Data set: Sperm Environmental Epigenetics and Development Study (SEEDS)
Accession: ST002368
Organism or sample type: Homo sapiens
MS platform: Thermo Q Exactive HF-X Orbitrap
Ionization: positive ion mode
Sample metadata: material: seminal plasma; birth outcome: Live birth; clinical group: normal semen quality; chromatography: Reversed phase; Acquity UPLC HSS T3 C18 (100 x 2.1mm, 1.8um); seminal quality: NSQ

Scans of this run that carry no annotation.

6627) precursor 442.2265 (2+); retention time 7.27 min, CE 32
68.509 43 / 72.081 299 / 84.080 54 / 88.039 112 / 91.054 61 / 110.072 366 / 116.034 72 / 119.050 114 / 134.046 239 / 136.054 83 /
136.076 1000 / 166.062 62 / 228.111 74 / 233.116 58 / 288.694 51 / 289.663 50 / 301.128 191 / 302.785 62 / 315.193 168 / 419.225 204 /
419.725 91 / 424.243 149 / 433.217 121 / 460.280 51 / 533.227 66 / 633.326 127 / 702.373 135

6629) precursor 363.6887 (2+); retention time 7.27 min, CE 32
70.065 204 / 84.044 159 / 86.096 163 / 88.039 260 / 110.071 1000 / 116.070 386 / 122.072 312 / 133.062 320 / 136.075 731 / 150.067 157 /
165.055 263 / 167.093 358 / 178.061 291 / 182.081 310 / 185.096 180 / 195.087 702 / 209.102 187 / 297.186 402 / 315.196 522 / 317.165 198 /
319.144 182 / 333.204 174 / 334.678 155 / 345.680 365 / 370.198 267 / 376.162 281 / 385.257 194 / 484.327 271

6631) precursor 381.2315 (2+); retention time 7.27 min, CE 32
70.065 51 / 72.081 72 / 110.071 180 / 112.086 35 / 142.954 26 / 156.594 63 / 162.987 36 / 175.120 58 / 206.128 83 / 235.122 51 /
274.184 40 / 277.141 49 / 294.172 34 / 297.189 37 / 312.180 125 / 313.689 74 / 315.194 62 / 322.692 170 / 323.196 35 / 326.512 26 /
331.697 155 / 332.197 43 / 363.219 47 / 372.226 222 / 372.728 76 / 381.235 1000 / 411.246 145 / 442.267 31

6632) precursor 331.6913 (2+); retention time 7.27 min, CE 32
72.081 757 / 84.081 415 / 85.028 1000 / 91.340 260 / 97.408 242 / 97.787 271 / 110.071 649 / 113.934 265 / 526.589 267

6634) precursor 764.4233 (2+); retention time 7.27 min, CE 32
129.102 825 / 130.050 476 / 147.077 710 / 185.165 1000 / 212.103 293 / 213.088 291 / 213.160 558 / 226.119 427 / 231.098 390 / 241.082 385 /
242.150 273 / 243.144 551 / 257.121 501 / 258.109 435 / 259.092 315 / 275.135 353 / 341.219 362 / 342.213 281 / 360.142 319 / 403.230 487 /
517.274 841 / 616.340 863 / 700.357 301 / 715.408 528 / 755.924 301 / 813.429 319 / 912.504 322 / 1187.644 256

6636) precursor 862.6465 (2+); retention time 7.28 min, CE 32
121.029 395 / 126.056 1000 / 129.102 835 / 132.102 401 / 136.075 292 / 138.054 927 / 144.065 745 / 147.077 304 / 168.065 296 / 186.076 821 /
201.124 560 / 204.087 752 / 229.118 249 / 245.186 358 / 274.090 767 / 292.104 312 / 344.150 252 / 676.585 271 / 820.046 251 / 820.374 670 /
820.723 385 / 821.049 276 / 834.079 294 / 837.379 291 / 860.028 317 / 874.430 629 / 874.737 485 / 875.079 303

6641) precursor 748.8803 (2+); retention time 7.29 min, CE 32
110.071 1000 / 120.081 207 / 129.102 423 / 136.076 319 / 185.165 78 / 245.076 75 / 395.202 64 / 550.255 62 / 663.081 85 / 663.330 100 /
691.336 69 / 694.352 135 / 739.369 65 / 740.368 77 / 743.875 206 / 744.372 96 / 748.870 162 / 769.391 68 / 800.441 139 / 800.923 67 /
857.008 68 / 857.453 70 / 860.756 69 / 926.779 110 / 927.134 88 / 964.820 63 / 978.994 77 / 979.478 70

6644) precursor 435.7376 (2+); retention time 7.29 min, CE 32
70.065 184 / 72.081 1000 / 81.070 81 / 88.039 128 / 113.071 291 / 114.055 186 / 152.071 138 / 195.114 152 / 201.124 127 / 212.140 788 /
213.129 74 / 229.119 141 / 239.148 92 / 240.134 322 / 251.139 191 / 274.187 131 / 279.134 95 / 287.135 163 / 400.248 110 / 403.230 407 /
405.704 197 / 406.209 103 / 418.260 179 / 532.274 407 / 533.282 87 / 631.342 666 / 632.351 151 / 740.381 102

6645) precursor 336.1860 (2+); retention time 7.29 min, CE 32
91.055 55 / 110.072 414 / 119.049 83 / 136.076 1000 / 137.079 56 / 156.077 600 / 157.078 33 / 159.117 62 / 201.128 50 / 283.135 32 /
288.149 45 / 299.202 88 / 301.129 80 / 304.177 69 / 309.170 122 / 309.671 54 / 313.184 91 / 317.211 55 / 318.174 194 / 318.676 78 /
319.140 261 / 320.143 36 / 426.276 35 / 444.286 145 / 445.290 34 / 462.299 115 / 472.279 73 / 490.291 79

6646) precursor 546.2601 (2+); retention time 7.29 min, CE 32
84.045 55 / 84.081 54 / 86.096 121 / 87.055 87 / 110.072 108 / 120.065 126 / 120.081 1000 / 121.085 65 / 129.103 65 / 249.124 114 /
267.134 299 / 348.142 54 / 356.654 110 / 390.686 91 / 399.198 459 / 399.699 118 / 413.198 68 / 472.731 59 / 501.208 108 / 537.255 97 /
537.758 70 / 587.252 68 / 598.224 80 / 615.248 380 / 616.248 70 / 797.387 129 / 825.387 376 / 826.371 109

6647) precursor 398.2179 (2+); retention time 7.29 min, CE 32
70.065 1000 / 110.072 182 / 122.074 77 / 136.077 82 / 150.067 68 / 167.094 83 / 178.060 86 / 195.088 246 / 201.125 71 / 260.135 65 /
315.196 115 / 333.205 68 / 376.165 165 / 380.202 101 / 380.707 67 / 389.215 396 / 389.718 123 / 445.224 98 / 527.283 118 / 563.564 61

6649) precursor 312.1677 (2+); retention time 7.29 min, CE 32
57.975 124 / 70.029 182 / 88.039 298 / 110.071 479 / 156.076 224 / 253.093 197 / 267.867 164 / 271.102 282 / 281.048 193 / 294.154 167 /
299.061 1000 / 312.171 214 / 362.023 194 / 527.724 177

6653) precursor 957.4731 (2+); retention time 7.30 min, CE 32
136.076 385 / 138.056 238 / 147.077 370 / 155.093 231 / 161.092 239 / 189.089 156 / 195.085 176 / 201.124 164 / 209.099 302 / 216.135 278 /
221.102 197 / 226.123 179 / 227.067 214 / 245.079 140 / 248.115 186 / 249.101 352 / 266.124 438 / 331.158 142 / 381.157 156 / 549.239 152 /
625.310 156 / 694.356 184 / 768.375 200 / 868.417 241 / 917.446 160 / 943.264 177 / 954.877 342 / 957.486 1000

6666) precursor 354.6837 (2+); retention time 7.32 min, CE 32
81.071 98 / 84.044 377 / 110.071 1000 / 122.071 145 / 136.076 881 / 165.054 187 / 167.092 384 / 178.061 204 / 182.081 208 / 195.087 607 /
199.374 109 / 201.126 196 / 251.151 155 / 254.680 114 / 297.186 333 / 301.136 110 / 315.196 355 / 317.166 159 / 319.140 232 / 322.677 103 /
337.159 103 / 345.678 290 / 346.183 179 / 354.685 198 / 376.161 233 / 431.235 101 / 442.275 113 / 509.264 182

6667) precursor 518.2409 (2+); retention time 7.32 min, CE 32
72.081 465 / 74.060 372 / 84.044 624 / 84.081 518 / 86.096 773 / 101.071 250 / 102.054 295 / 110.071 877 / 115.051 409 / 120.081 616 /
129.103 485 / 131.082 304 / 136.076 345 / 157.061 1000 / 159.092 270 / 175.071 738 / 188.071 788 / 201.125 265 / 203.066 806 / 203.105 350 /
205.097 543 / 231.099 280 / 417.216 438 / 509.232 543 / 509.738 276 / 603.328 945 / 732.363 575 / 833.410 841

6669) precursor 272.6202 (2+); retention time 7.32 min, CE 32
55.055 43 / 60.081 34 / 85.028 1000 / 86.032 27 / 110.071 148 / 111.080 265 / 129.091 149 / 144.102 38 / 156.077 300 / 200.564 29 /
202.911 82 / 203.880 28 / 213.112 622 / 214.116 49 / 218.868 54 / 220.883 45 / 230.907 50 / 240.888 27 / 254.612 116 / 255.109 45 /
257.907 24 / 258.900 207 / 263.615 86 / 311.094 35 / 329.102 45 / 353.144 39 / 371.152 74 / 454.163 60

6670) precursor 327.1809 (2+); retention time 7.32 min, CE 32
62.636 86 / 79.179 61 / 91.055 73 / 98.984 226 / 110.071 626 / 119.049 102 / 136.076 1000 / 137.080 81 / 156.077 779 / 157.080 93 /
299.201 89 / 301.132 135 / 304.687 64 / 309.173 135 / 313.187 114 / 318.175 157 / 319.139 306 / 320.141 122 / 444.281 152 / 462.295 107 /
472.281 113 / 490.285 73

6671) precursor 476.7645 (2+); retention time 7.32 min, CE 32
84.044 348 / 86.097 1000 / 101.071 251 / 110.071 313 / 129.066 139 / 132.102 172 / 178.133 52 / 223.155 217 / 240.098 53 / 245.186 131 /
251.150 266 / 281.640 181 / 290.161 61 / 290.645 91 / 299.158 157 / 337.155 86 / 354.675 172 / 355.169 51 / 365.193 76 / 411.219 46 /
434.215 74 / 452.223 102 / 469.251 81 / 562.275 51 / 580.286 151 / 597.315 52 / 708.343 369 / 709.346 102

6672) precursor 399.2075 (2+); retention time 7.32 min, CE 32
70.065 428 / 83.060 113 / 84.044 376 / 110.071 922 / 110.098 115 / 136.076 399 / 176.082 274 / 201.127 188 / 220.120 285 / 221.104 870 /
231.136 149 / 248.113 164 / 249.097 1000 / 297.183 434 / 315.196 815 / 316.197 141 / 333.206 348 / 372.188 161 / 372.685 174 / 381.195 322 /
381.693 128 / 389.709 179 / 390.202 552 / 390.706 198 / 399.206 880 / 429.180 253 / 430.169 813 / 431.169 180

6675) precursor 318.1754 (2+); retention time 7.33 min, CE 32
92.622 66 / 110.071 553 / 136.078 280 / 156.077 1000 / 157.081 111 / 202.875 104 / 301.134 123 / 302.130 86 / 320.152 97 / 418.354 79

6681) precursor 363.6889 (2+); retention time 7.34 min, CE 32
70.066 383 / 110.072 924 / 116.071 311 / 136.077 1000 / 156.079 263 / 165.057 371 / 178.063 346 / 182.080 406 / 195.089 855 / 231.621 252 /
297.189 352 / 315.195 647 / 322.686 384 / 345.686 354 / 376.157 341

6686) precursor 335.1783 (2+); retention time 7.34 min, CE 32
84.078 36 / 95.084 40 / 110.072 403 / 119.048 63 / 127.124 41 / 136.076 307 / 142.124 52 / 156.077 1000 / 166.061 76 / 201.127 66 /
209.100 44 / 213.126 50 / 231.135 52 / 297.185 123 / 299.203 62 / 301.130 174 / 302.119 66 / 302.782 61 / 308.163 51 / 315.195 150 /
319.140 590 / 320.143 53

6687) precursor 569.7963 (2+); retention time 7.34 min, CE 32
84.045 1000 / 86.097 416 / 101.071 611 / 102.055 223 / 110.072 325 / 129.066 162 / 130.050 320 / 136.076 588 / 147.077 192 / 148.061 403 /
200.104 299 / 241.082 235 / 258.109 406 / 259.093 422 / 276.118 184 / 350.184 168 / 367.210 446 / 387.714 264 / 432.242 234 / 452.300 257 /
480.294 554 / 646.366 185 / 664.373 166 / 764.444 197 / 792.437 617 / 793.434 212 / 835.477 208 / 863.479 369

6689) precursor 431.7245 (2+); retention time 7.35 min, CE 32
70.065 534 / 74.060 133 / 84.044 84 / 86.096 202 / 88.039 69 / 102.055 84 / 110.072 185 / 120.065 284 / 120.081 1000 / 129.102 67 /
159.241 65 / 228.123 67 / 249.122 102 / 255.110 119 / 267.134 146 / 272.134 153 / 284.660 99 / 298.673 62 / 386.176 470 / 392.883 67 /
422.718 169 / 462.787 96 / 520.297 80 / 568.312 164 / 596.319 324 / 597.317 68 / 678.075 63 / 743.368 83

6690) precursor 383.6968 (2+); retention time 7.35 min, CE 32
55.055 104 / 67.055 119 / 79.054 114 / 81.070 117 / 84.044 1000 / 102.055 245 / 105.070 98 / 107.085 102 / 110.071 674 / 119.086 105 /
133.102 121 / 156.077 819 / 221.105 118 / 249.100 197 / 267.110 258 / 271.204 321 / 275.197 92 / 299.202 301 / 302.771 89 / 324.678 89 /
338.670 924 / 339.174 238 / 347.675 665 / 348.178 182 / 365.686 89 / 378.142 818 / 396.155 459 / 583.309 163

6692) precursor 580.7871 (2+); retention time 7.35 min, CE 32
84.044 47 / 84.081 32 / 86.096 104 / 101.071 22 / 110.072 93 / 112.087 19 / 115.087 19 / 120.081 38 / 129.102 45 / 130.050 12 /
136.076 54 / 183.113 61 / 211.109 26 / 223.157 19 / 251.152 18 / 350.183 33 / 367.211 24 / 507.262 22 / 507.752 18 / 516.267 110 /
516.764 45 / 552.249 29 / 562.286 12 / 571.784 19 / 572.273 23 / 580.789 1000 / 681.285 66 / 794.361 15

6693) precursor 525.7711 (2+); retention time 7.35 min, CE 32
84.044 740 / 84.081 541 / 86.096 464 / 88.039 85 / 101.071 183 / 102.055 140 / 110.071 763 / 129.066 81 / 129.102 387 / 130.087 86 /
132.102 139 / 147.113 67 / 158.093 108 / 159.091 78 / 195.082 66 / 201.124 455 / 243.134 78 / 317.209 72 / 444.284 225 / 507.313 79 /
508.270 68 / 516.767 486 / 517.274 258 / 525.771 1000 / 633.985 99 / 672.343 237 / 672.664 172 / 746.417 66

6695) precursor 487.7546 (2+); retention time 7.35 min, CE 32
70.029 73 / 84.081 259 / 86.096 496 / 88.039 131 / 110.071 741 / 129.102 316 / 141.103 84 / 156.077 502 / 156.103 78 / 159.078 80 /
183.114 86 / 201.123 974 / 202.126 158 / 223.157 59 / 229.121 93 / 429.170 68 / 442.273 141 / 462.293 206 / 463.301 112 / 487.757 189 /
534.992 72 / 566.997 177 / 567.322 145 / 572.690 127 / 572.998 1000 / 573.324 542 / 573.652 193 / 724.372 62

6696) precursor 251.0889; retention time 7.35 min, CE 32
93.070 76 / 98.984 132 / 174.954 105 / 188.971 488 / 192.964 101 / 193.084 697 / 202.984 127 / 204.964 135 / 206.979 1000 / 218.980 551 /
236.992 636

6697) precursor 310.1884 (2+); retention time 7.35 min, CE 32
69.070 118 / 86.096 1000 / 110.071 426 / 156.077 911 / 156.104 64 / 167.089 48 / 250.091 44 / 251.151 108 / 263.899 48 / 269.162 345 /
278.181 58 / 283.171 53 / 287.185 73 / 292.179 255 / 292.680 52 / 296.916 67 / 297.187 164 / 301.182 120 / 315.195 308 / 316.201 58 /
333.207 99 / 424.259 82 / 442.269 94 / 460.285 56 / 470.264 323 / 471.271 100 / 488.277 223 / 489.282 54

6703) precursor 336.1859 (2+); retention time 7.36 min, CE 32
72.759 94 / 81.071 107 / 84.044 203 / 110.071 627 / 136.076 293 / 156.076 621 / 173.964 106 / 176.081 156 / 218.870 140 / 221.103 238 /
234.039 150 / 239.595 133 / 249.097 529 / 258.861 139 / 267.107 583 / 270.607 97 / 309.102 568 / 309.613 140 / 317.610 146 / 318.112 1000 /
318.615 294 / 319.143 181 / 327.117 292 / 387.123 348

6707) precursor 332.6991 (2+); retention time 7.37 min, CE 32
55.054 172 / 72.081 1000 / 81.069 133 / 95.085 161 / 105.070 119 / 107.086 86 / 110.071 739 / 119.085 108 / 147.117 151 / 166.061 200 /
201.128 94 / 209.140 126 / 213.097 603 / 220.109 117 / 237.135 429 / 275.202 202 / 291.688 272 / 292.186 87 / 297.184 86 / 299.201 142 /
305.682 118 / 312.165 603 / 314.688 683 / 315.192 404 / 323.697 102 / 408.265 107 / 511.288 311 / 529.303 156

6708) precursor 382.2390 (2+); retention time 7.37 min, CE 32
70.065 30 / 72.081 50 / 110.071 129 / 112.088 22 / 133.591 16 / 156.593 42 / 159.117 17 / 175.120 48 / 206.128 71 / 235.118 16 /
257.161 16 / 274.186 69 / 277.143 21 / 294.170 20 / 311.703 25 / 312.177 49 / 314.695 64 / 323.699 148 / 324.200 37 / 332.706 169 /
333.206 46 / 364.230 23 / 373.234 155 / 373.735 48 / 382.240 1000 / 411.247 45 / 444.288 22 / 462.298 28

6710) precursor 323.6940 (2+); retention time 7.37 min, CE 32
55.054 183 / 72.081 1000 / 72.937 107 / 95.085 154 / 110.071 804 / 119.085 148 / 147.117 184 / 166.062 203 / 190.872 121 / 208.883 260 /
209.140 114 / 213.097 766 / 218.869 293 / 220.110 158 / 220.884 146 / 237.134 442 / 258.868 114 / 275.200 213 / 291.685 362 / 299.201 170 /
305.690 111 / 308.934 154 / 312.168 535 / 314.691 516 / 315.191 322 / 323.695 113 / 511.286 350 / 529.299 228

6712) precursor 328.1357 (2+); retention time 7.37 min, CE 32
84.044 137 / 85.028 89 / 102.055 102 / 110.072 185 / 116.576 38 / 136.075 64 / 176.081 79 / 195.088 49 / 221.103 106 / 249.097 253 /
272.620 110 / 277.613 90 / 288.133 88 / 301.120 54 / 302.768 44 / 310.126 644 / 310.628 141 / 319.131 648 / 319.630 224 / 328.135 1000 /
371.154 203 / 389.168 197

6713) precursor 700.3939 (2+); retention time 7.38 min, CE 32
101.071 584 / 102.056 201 / 110.071 908 / 120.081 309 / 129.102 1000 / 130.051 299 / 136.076 163 / 147.077 442 / 185.165 790 / 209.093 177 /
213.161 347 / 226.119 302 / 231.098 240 / 243.144 324 / 275.173 293 / 389.218 448 / 488.290 450 / 585.314 210 / 594.320 212 / 666.993 392 /
667.339 174 / 682.348 162 / 688.848 216 / 689.105 252 / 689.360 267 / 691.368 212 / 912.489 198 / 1059.562 228

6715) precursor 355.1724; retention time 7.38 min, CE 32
84.081 36 / 90.028 26 / 110.071 50 / 122.939 23 / 216.757 37 / 302.804 39 / 355.171 1000

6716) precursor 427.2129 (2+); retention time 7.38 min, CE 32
73.228 142 / 84.044 625 / 84.081 227 / 88.039 265 / 110.071 1000 / 119.809 148 / 208.734 196 / 215.915 196 / 225.099 179 / 243.112 233 /
299.202 382 / 302.821 158 / 382.186 393 / 391.198 868 / 391.689 411 / 400.202 389 / 400.695 159 / 483.181 224

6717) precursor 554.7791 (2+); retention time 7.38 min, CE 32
84.045 253 / 84.081 353 / 86.097 745 / 101.071 121 / 110.072 335 / 120.081 233 / 128.107 102 / 129.102 836 / 136.076 512 / 173.129 1000 /
181.061 94 / 185.164 92 / 186.125 105 / 201.124 222 / 217.082 379 / 226.119 109 / 244.134 163 / 245.077 640 / 358.163 300 / 359.161 97 /
471.244 108 / 490.270 195 / 539.244 189 / 638.316 155 / 730.882 465 / 731.370 256 / 731.868 96 / 751.401 111

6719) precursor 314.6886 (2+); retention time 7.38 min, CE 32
58.488 105 / 69.070 150 / 72.081 665 / 91.054 120 / 95.086 116 / 105.070 155 / 110.071 569 / 112.500 124 / 123.852 113 / 153.290 113 /
159.117 113 / 166.062 141 / 201.127 142 / 213.097 411 / 237.135 330 / 275.197 180 / 282.051 252 / 284.024 208 / 297.047 138 / 297.185 182 /
299.203 151 / 300.063 1000 / 301.060 807 / 312.163 307 / 511.286 164

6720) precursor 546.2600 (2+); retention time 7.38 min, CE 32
84.045 123 / 84.081 221 / 86.096 304 / 87.055 71 / 101.071 97 / 102.055 50 / 105.065 62 / 110.071 70 / 120.081 138 / 128.107 81 /
129.102 508 / 130.049 58 / 136.076 374 / 141.066 48 / 147.076 68 / 173.129 1000 / 186.123 140 / 201.124 181 / 216.098 69 / 234.109 93 /
240.136 50 / 399.198 52 / 419.227 84 / 490.262 166 / 635.088 68 / 635.334 59 / 638.350 142 / 719.881 717

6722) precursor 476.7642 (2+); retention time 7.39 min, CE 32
68.748 124 / 69.248 121 / 70.066 120 / 72.081 154 / 84.044 284 / 84.081 417 / 86.096 1000 / 110.071 545 / 129.103 214 / 136.076 228 /
223.159 170 / 281.636 137 / 407.545 163 / 785.344 178

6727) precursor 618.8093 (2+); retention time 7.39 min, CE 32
86.097 375 / 110.072 64 / 129.102 362 / 136.076 174 / 181.061 109 / 198.125 82 / 199.072 69 / 199.181 75 / 217.082 467 / 226.121 151 /
227.175 70 / 244.134 218 / 245.077 1000 / 261.117 101 / 330.168 64 / 358.162 628 / 359.164 79 / 389.215 82 / 407.194 106 / 471.245 243 /
504.239 223 / 521.236 61 / 570.313 73 / 600.316 73 / 667.305 421 / 668.308 97 / 766.376 229 / 879.460 86

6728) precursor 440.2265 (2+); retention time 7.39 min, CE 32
70.029 214 / 70.065 220 / 84.045 421 / 84.081 287 / 88.039 1000 / 101.071 105 / 102.055 103 / 110.071 441 / 129.102 121 / 133.060 555 /
156.077 182 / 227.066 122 / 244.093 176 / 297.196 189 / 378.140 109 / 383.691 150 / 404.698 146 / 413.704 263 / 414.206 108 / 422.215 182 /
422.710 200 / 431.221 309 / 431.722 144 / 444.289 130 / 490.289 132 / 583.792 105 / 601.321 178 / 618.340 135

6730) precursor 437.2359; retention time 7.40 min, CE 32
70.065 9 / 81.070 9 / 110.071 7 / 401.250 10 / 419.257 13 / 437.237 1000

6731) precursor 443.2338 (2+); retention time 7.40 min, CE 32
72.081 185 / 84.045 33 / 88.040 126 / 91.055 57 / 110.072 226 / 116.035 41 / 119.050 34 / 134.045 239 / 136.076 1000 / 137.081 51 /
167.760 32 / 177.081 32 / 187.109 39 / 257.947 32 / 309.164 38 / 411.227 49 / 420.233 151 / 420.735 64 / 426.268 97 / 434.230 66 /
462.299 58 / 472.279 61 / 602.369 44 / 607.350 50 / 635.344 97 / 636.356 47 / 653.339 48 / 704.386 128

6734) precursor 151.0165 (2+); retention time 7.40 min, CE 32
55.935 11 / 56.942 106 / 72.937 333 / 74.953 120 / 84.959 37 / 86.953 209 / 88.932 98 / 88.968 350 / 89.940 59 / 90.948 224 /
100.931 25 / 101.008 26 / 102.948 152 / 104.963 1000 / 105.935 11 / 106.944 40 / 106.964 20 / 107.950 27 / 108.959 20 / 118.943 121 /
118.979 222 / 119.019 51 / 120.959 17 / 122.974 132 / 132.958 83 / 136.954 36 / 136.990 105

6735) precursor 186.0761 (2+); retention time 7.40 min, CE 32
55.935 39 / 59.064 31 / 60.044 28 / 70.065 31 / 71.929 31 / 72.937 36 / 84.045 279 / 84.960 48 / 89.940 78 / 90.948 60 /
102.949 53 / 119.951 59 / 124.040 50 / 126.055 1000 / 137.962 38 / 138.055 64 / 140.071 55 / 140.143 46 / 144.066 198 / 144.998 43 /
158.013 70 / 168.066 82 / 171.999 98 / 172.992 55 / 186.077 273 / 217.101 32 / 313.925 35

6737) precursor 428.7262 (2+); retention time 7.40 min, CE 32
71.126 293 / 84.045 1000 / 90.042 326 / 103.040 317 / 110.072 456 / 119.461 285 / 130.050 341 / 133.087 325 / 136.076 589 / 194.783 323 /
302.782 511 / 507.306 371

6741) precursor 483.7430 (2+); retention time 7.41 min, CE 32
70.064 73 / 72.081 99 / 84.044 265 / 84.081 232 / 86.096 218 / 88.040 72 / 110.072 1000 / 120.082 114 / 129.102 213 / 136.076 154 /
141.101 70 / 201.124 170 / 213.097 164 / 269.127 68 / 384.205 62 / 461.745 483 / 462.253 87 / 465.302 108 / 682.400 79 / 710.386 97

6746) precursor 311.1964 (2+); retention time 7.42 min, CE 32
53.352 291 / 74.316 279 / 84.081 470 / 86.096 894 / 87.406 282 / 96.937 288 / 110.072 505 / 122.751 340 / 146.974 477 / 156.077 568 /
176.985 333 / 202.873 361 / 206.869 372 / 208.885 394 / 218.869 360 / 236.877 441 / 264.879 319 / 279.190 321 / 296.917 1000 / 302.812 361
